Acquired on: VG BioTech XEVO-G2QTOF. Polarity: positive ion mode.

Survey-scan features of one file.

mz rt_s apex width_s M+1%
610.192 685 1.4e2 13 -
611.199 685 1.3e2 6 -
349.174 687 3.9e2 7 -
351.198 688 2.6e2 6 -
513.292 688 1.7e2 8 -
1029.655 688 1.3e2 6 -
534.319 688 3.9e2 11 101
112.017 688 2.1e2 4 -
167.032 689 3.8e2 3 -
479.828 689 3.4e2 8 -
240.164 689 2.2e2 4 -
235.180 689 2.2e2 10 -
236.145 689 2.0e2 13 -
279.156 689 1.8e2 6 -
523.856 689 1.5e2 9 -
1029.696 689 1.4e2 5 -
354.401 689 1.4e2 14 -
502.346 690 2.3e2 4 -
189.960 691 2.1e2 12 -
187.126 691 1.5e2 7 -
490.295 693 4.1e2 13 -
289.148 693 2.9e2 17 -
365.175 693 2.8e2 8 -
491.291 693 2.8e2 8 -
853.595 693 2.8e2 8 -
986.640 693 2.5e2 8 31
809.562 693 2.2e2 15 -
854.583 693 1.8e2 10 -
744.585 694 3.2e2 6 -
656.533 694 3.1e2 6 -
491.297 694 2.4e2 8 -
898.604 694 2.9e2 10 -
381.169 694 2.7e2 6 -
501.846 694 2.7e2 4 -
723.481 694 2.4e2 6 -
399.197 694 2.0e2 10 -
379.160 694 1.4e2 5 -
132.137 694 1.2e2 10 -
722.504 695 3.2e2 8 -
634.427 695 2.8e2 3 -
524.450 695 2.6e2 9 -
612.486 695 2.5e2 4 -
275.128 695 1.4e2 8 -
251.182 695 1.3e2 7 -
568.474 696 3.0e2 8 -
111.021 696 2.8e2 10 -
943.604 696 1.4e2 11 -
508.463 696 1.3e2 7 -
367.188 696 3.7e2 3 -
191.961 696 2.4e2 7 -
231.093 696 1.7e2 8 -
811.528 696 1.2e2 3 -
231.100 697 2.7e2 14 -
236.962 697 2.2e2 7 -
130.123 697 2.1e2 7 -
480.433 697 1.9e2 5 -
353.203 697 1.8e2 11 -
722.471 697 1.6e2 5 -
502.339 697 1.4e2 6 -
234.961 697 3.3e2 9 -
744.592 697 1.7e2 4 -
425.156 697 1.5e2 10 -
351.192 698 3.4e2 6 -
765.532 698 2.5e2 5 -
187.128 698 2.1e2 5 -
337.215 699 1.7e2 16 -
354.406 699 1.7e2 12 -
279.105 699 1.6e2 4 -
158.119 699 1.4e2 15 -
100.076 700 3.1e2 9 -
153.134 700 2.8e2 6 -
70.065 700 2.1e2 8 -
198.152 700 1.5e2 7 -
143.131 700 1.4e2 9 -
855.573 700 1.2e2 5 -
565.149 701 4.2e2 11 -
677.442 701 2.1e2 5 -
391.290 701 1.6e2 2 -
353.213 702 2.4e2 12 -
139.914 702 1.3e2 12 -
347.180 702 1.2e2 6 -
419.311 702 3.9e2 6 -
236.143 702 2.4e2 6 -
413.164 702 1.4e2 7 -
465.335 702 1.3e2 5 -
383.184 702 1.3e2 4 -
103.131 702 1.2e2 14 -
363.155 703 2.8e2 29 -
526.222 703 1.7e2 5 -
351.189 703 4.2e2 6 -
240.160 703 3.9e2 20 -
365.173 703 3.2e2 10 -
338.344 703 2.3e2 7 -
235.180 703 2.3e2 3 -
114.090 703 1.3e2 4 -
525.233 704 4.2e2 7 -
202.183 704 3.9e2 9 -
413.302 704 3.4e2 2 -
254.153 704 3.0e2 13 -
565.128 704 2.4e2 7 -
565.166 704 1.6e2 6 -
420.322 704 1.5e2 11 -
365.158 704 2.3e2 6 -
458.283 704 1.7e2 5 -
171.153 705 3.1e2 6 -
170.096 705 2.4e2 6 -
589.399 705 1.9e2 5 -
207.159 705 1.7e2 12 -
354.398 705 1.4e2 7 -
638.419 705 1.4e2 3 -
231.104 705 1.2e2 3 -
397.160 706 1.5e2 2 -
352.194 706 1.2e2 4 -
381.163 706 2.1e2 5 -
184.983 706 1.9e2 5 -
235.183 706 1.6e2 4 -
337.217 706 1.2e2 6 -
136.021 707 1.6e2 11 -
347.185 707 1.4e2 8 -
200.164 707 2.5e2 17 -
234.961 707 2.2e2 4 -
429.240 707 2.1e2 6 -
526.225 707 2.0e2 8 -
457.286 707 1.7e2 4 -
383.176 707 1.4e2 7 -
411.216 707 1.3e2 5 -
233.076 709 3.0e2 3 -
231.098 709 2.6e2 5 -
246.116 709 1.4e2 6 -
369.190 709 1.4e2 10 -
275.132 709 1.4e2 14 -
565.140 709 2.3e2 11 -
415.191 709 1.7e2 4 -
379.155 709 1.6e2 6 -
121.063 709 1.2e2 7 -
321.123 710 1.3e2 7 -
130.159 711 4.3e2 8 -
236.963 711 2.8e2 7 -
234.966 711 2.0e2 7 -
354.413 711 2.0e2 9 -
337.204 711 1.9e2 7 -
570.340 711 1.8e2 3 -
191.960 711 1.7e2 12 -
158.117 711 1.5e2 6 -
471.292 711 1.3e2 2 -
413.171 712 2.1e2 7 -
354.407 712 2.0e2 13 -
273.167 712 1.6e2 4 -
548.828 712 3.6e2 4 -
235.178 712 1.7e2 8 -
200.122 712 1.3e2 5 -
527.323 713 2.6e2 4 -
339.338 713 2.4e2 4 -
112.089 713 2.2e2 3 -
571.346 713 1.5e2 3 -
114.090 713 1.4e2 6 -
170.100 713 1.3e2 7 -
143.124 713 2.4e2 3 -
537.872 713 1.9e2 6 -
206.887 713 1.5e2 7 -
1013.684 714 4.0e2 4 -
353.209 714 2.1e2 7 -
505.320 714 1.8e2 4 -
369.203 714 1.3e2 4 -
337.200 714 1.3e2 6 -
570.350 714 2.6e2 7 -
537.864 714 1.6e2 7 -
527.819 714 1.6e2 6 -
565.125 714 1.5e2 9 -
969.637 715 4.2e2 4 -
515.849 715 2.7e2 3 77
925.597 715 2.5e2 8 -
927.620 715 2.0e2 6 -
505.298 715 2.0e2 4 -
504.794 715 1.5e2 4 -
925.629 715 4.0e2 8 -
493.840 715 2.2e2 3 -
482.300 715 1.9e2 5 81
129.110 715 1.5e2 17 -
838.596 717 1.7e2 5 -
504.810 717 3.8e2 6 20
969.662 717 3.4e2 6 -
926.614 717 3.3e2 7 -
794.562 717 2.2e2 6 -
482.292 717 2.0e2 8 -
548.845 717 1.7e2 7 96
839.597 717 1.5e2 5 -
246.112 717 1.2e2 3 -
353.201 718 2.5e2 5 -
565.155 718 2.5e2 8 -
236.966 718 2.4e2 5 -
236.143 718 1.7e2 6 -
413.179 718 1.7e2 6 -
750.536 718 1.6e2 12 -
100.073 718 1.4e2 6 -
661.451 719 3.1e2 3 -
234.967 719 2.5e2 7 -
381.168 719 2.2e2 8 -
367.192 719 2.0e2 6 -
233.075 719 1.9e2 2 -
